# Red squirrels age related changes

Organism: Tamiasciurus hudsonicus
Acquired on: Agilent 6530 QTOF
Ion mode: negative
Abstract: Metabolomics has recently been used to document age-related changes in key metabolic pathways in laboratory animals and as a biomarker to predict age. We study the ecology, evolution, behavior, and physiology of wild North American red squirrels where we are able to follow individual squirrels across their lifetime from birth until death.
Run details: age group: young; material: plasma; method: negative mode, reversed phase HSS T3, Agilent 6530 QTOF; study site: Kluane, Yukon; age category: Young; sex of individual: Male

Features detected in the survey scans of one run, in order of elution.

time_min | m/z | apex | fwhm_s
22.55 | 645.557 | 2.1e3 | 3
22.55 | 283.192 | 1.8e3 | 2
22.55 | 854.548 | 1.5e3 | 3
22.56 | 660.353 | 9.0e3 | 3
22.56 | 786.564 | 5.1e3 | 4
22.56 | 325.272 | 3.5e3 | 4
22.56 | 427.146 | 2.7e3 | 3
22.56 | 678.309 | 2.2e3 | 4
22.56 | 459.309 | 2.1e3 | 4
22.56 | 728.342 | 2.1e3 | 3
22.56 | 662.353 | 1.6e3 | 3
22.56 | 438.300 | 5.5e3 | 3
22.56 | 406.146 | 4.1e3 | 5
22.56 | 650.326 | 3.3e3 | 3
22.56 | 664.294 | 2.2e3 | 3
22.56 | 532.337 | 1.8e3 | 3
22.56 | 426.154 | 1.6e3 | 2
22.56 | 858.522 | 1.4e3 | 6
22.56 | 441.308 | 1.3e3 | 3
22.57 | 313.193 | 9.0e3 | 3
22.57 | 337.155 | 8.4e3 | 12
22.57 | 413.193 | 6.4e3 | 3
22.57 | 396.117 | 5.8e3 | 3
22.57 | 798.563 | 3.9e3 | 3
22.57 | 407.162 | 3.4e3 | 5
22.57 | 758.568 | 3.1e3 | 3
22.57 | 893.573 | 3.1e3 | 3
22.57 | 134.892 | 2.7e3 | 8
22.57 | 464.153 | 2.4e3 | 5
22.57 | 481.180 | 2.4e3 | 4
22.57 | 403.160 | 2.0e3 | 3
22.57 | 392.166 | 1.9e3 | 4
22.57 | 713.402 | 1.9e3 | 2
22.57 | 475.164 | 1.6e3 | 3
22.57 | 706.413 | 1.3e3 | 2
22.58 | 889.586 | 9.9e3 | 3
22.58 | 335.176 | 7.7e3 | 3
22.58 | 645.407 | 5.3e3 | 3
22.58 | 265.217 | 3.1e3 | 3
22.58 | 914.609 | 2.8e3 | 3
22.58 | 647.348 | 2.7e3 | 4
22.58 | 338.270 | 2.3e3 | 3
22.58 | 696.371 | 2.1e3 | 3
22.58 | 417.118 | 1.8e3 | 4
22.58 | 405.093 | 1.8e3 | 3
22.58 | 707.403 | 1.6e3 | 4
22.59 | 657.368 | 6.9e3 | 4
22.59 | 450.172 | 6.9e3 | 5
22.59 | 425.149 | 5.1e3 | 5
22.59 | 659.368 | 3.1e3 | 3
22.59 | 550.353 | 1.5e3 | 3
22.59 | 697.369 | 1.4e3 | 7
22.60 | 868.569 | 5.3e3 | 2
22.60 | 297.243 | 4.4e3 | 4
22.61 | 508.341 | 5.3e3 | 4
22.61 | 704.338 | 5.1e3 | 3
22.61 | 626.323 | 5.1e3 | 4
22.61 | 985.662 | 4.6e3 | 3
22.61 | 640.297 | 4.4e3 | 4
22.61 | 865.588 | 1.8e3 | 3
22.61 | 397.227 | 1.7e3 | 3
22.61 | 694.310 | 1.4e3 | 3
22.61 | 633.374 | 2.2e3 | 2
22.61 | 845.561 | 2.1e3 | 4
22.61 | 614.364 | 1.6e3 | 3
22.61 | 705.351 | 1.5e3 | 4
22.62 | 776.581 | 7.7e3 | 3
22.62 | 451.342 | 5.2e3 | 5
22.62 | 548.298 | 3.2e3 | 3
22.62 | 382.145 | 3.1e3 | 4
22.62 | 635.386 | 2.8e3 | 4
22.62 | 844.570 | 2.6e3 | 2
22.62 | 759.395 | 2.2e3 | 3
22.62 | 936.664 | 2.2e3 | 3
22.62 | 590.363 | 2.1e3 | 2
22.62 | 440.151 | 2.0e3 | 4
22.62 | 745.575 | 1.5e3 | 3
22.63 | 599.507 | 7.2e3 | 4
22.63 | 426.171 | 5.5e3 | 4
22.63 | 299.225 | 5.3e3 | 4
22.63 | 585.491 | 5.3e3 | 4
22.63 | 529.423 | 3.2e3 | 2
22.63 | 609.365 | 2.7e3 | 3
22.63 | 648.365 | 2.4e3 | 3
22.63 | 611.359 | 1.8e3 | 3
22.63 | 694.422 | 1.8e3 | 2
22.63 | 726.453 | 1.8e3 | 4
22.63 | 599.330 | 1.6e3 | 13
22.63 | 722.421 | 1.4e3 | 3
22.64 | 353.143 | 4.9e3 | 4
22.64 | 393.291 | 3.4e3 | 12
22.64 | 760.590 | 2.5e3 | 2
22.64 | 397.223 | 2.4e3 | 4
22.64 | 174.955 | 2.1e3 | 13
22.64 | 372.117 | 1.9e3 | 3
22.64 | 431.317 | 1.9e3 | 4
22.64 | 642.374 | 1.8e3 | 4
22.64 | 987.673 | 1.7e3 | 4
22.65 | 381.260 | 8.5e3 | 4
22.65 | 620.357 | 5.2e3 | 2
